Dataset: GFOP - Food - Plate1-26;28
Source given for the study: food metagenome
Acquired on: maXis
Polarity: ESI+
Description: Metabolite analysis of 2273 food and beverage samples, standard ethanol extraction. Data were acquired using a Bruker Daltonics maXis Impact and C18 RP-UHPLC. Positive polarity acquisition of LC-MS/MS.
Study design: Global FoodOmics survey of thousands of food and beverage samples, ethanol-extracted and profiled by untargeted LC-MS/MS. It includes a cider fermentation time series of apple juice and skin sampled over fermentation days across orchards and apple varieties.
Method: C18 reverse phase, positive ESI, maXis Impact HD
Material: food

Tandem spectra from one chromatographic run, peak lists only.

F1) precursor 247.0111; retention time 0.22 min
peak_mz	Height
185.0296	12
177.0238	11
173.0291	27
161.0297	56
159.0135	11
155.0201	14
149.0280	16
147.0132	100
143.0183	40
137.0278	29
131.0190	34
129.0031	41
119.0192	71
101.0078	32

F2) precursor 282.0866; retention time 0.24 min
peak_mz	Height
221.0490	20
203.0392	38
192.0536	26
185.0293	45
183.0495	20
175.0271	14
173.0290	100
161.0290	39
155.0189	40
147.0392	20
144.0336	15
143.0179	34
138.0336	18
127.0377	18

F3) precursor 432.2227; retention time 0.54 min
peak_mz	Height
201.1233	6
167.0897	12
166.0861	65
149.0605	10
121.0842	13
120.0805	100
120.0499	4

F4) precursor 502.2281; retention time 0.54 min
peak_mz	Height
339.1643	6
220.0572	7
168.0913	6
167.0903	9
166.0852	100
149.0586	7
131.0477	6
122.0875	5
121.0826	11
120.0811	72
120.0593	6

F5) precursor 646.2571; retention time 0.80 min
peak_mz	Height
646.2548	15
514.2135	4
383.1749	8
382.1717	35
221.1210	11
220.1184	100
203.1095	4
202.1090	36
148.0595	6
136.0617	19
133.0489	8
115.0396	5
97.0282	2
85.0300	2

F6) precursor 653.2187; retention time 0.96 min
peak_mz	Height
337.1080	3
279.0731	2
206.0989	8
205.0964	31
189.0741	11
188.0710	100
159.0905	4
146.0602	6

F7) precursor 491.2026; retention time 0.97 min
peak_mz	Height
329.1231	2
206.1007	5
205.0978	24
189.0747	11
188.0702	100
159.0901	5
147.0625	2
146.0603	15
144.0802	2
132.0832	3

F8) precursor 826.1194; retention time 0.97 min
peak_mz	Height
624.0333	3
623.0301	16
622.0283	100
540.0103	2
206.0982	2
205.0965	12
203.0532	2
189.0723	3
188.0702	27
146.0578	1

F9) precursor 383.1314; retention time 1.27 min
peak_mz	Height
383.1320	100
209.0571	5

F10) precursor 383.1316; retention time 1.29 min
peak_mz	Height
383.1309	100
163.0755	3
137.0588	7
121.0979	3

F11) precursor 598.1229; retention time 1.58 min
peak_mz	Height
483.0605	75
465.0523	48
449.0844	100
446.0784	28
409.0917	57
375.0369	43
357.0300	36
311.0531	55
275.0537	37
257.0429	94
247.0605	82
163.0386	26
139.0397	40
127.0378	28

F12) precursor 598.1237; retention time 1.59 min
peak_mz	Height
483.0609	63
465.0501	37
449.0836	100
409.0907	38
375.0375	49
357.0293	67
311.0530	63
287.0491	32
275.0524	35
257.0436	99
255.0194	31
247.0590	50
139.0389	51
127.0383	31
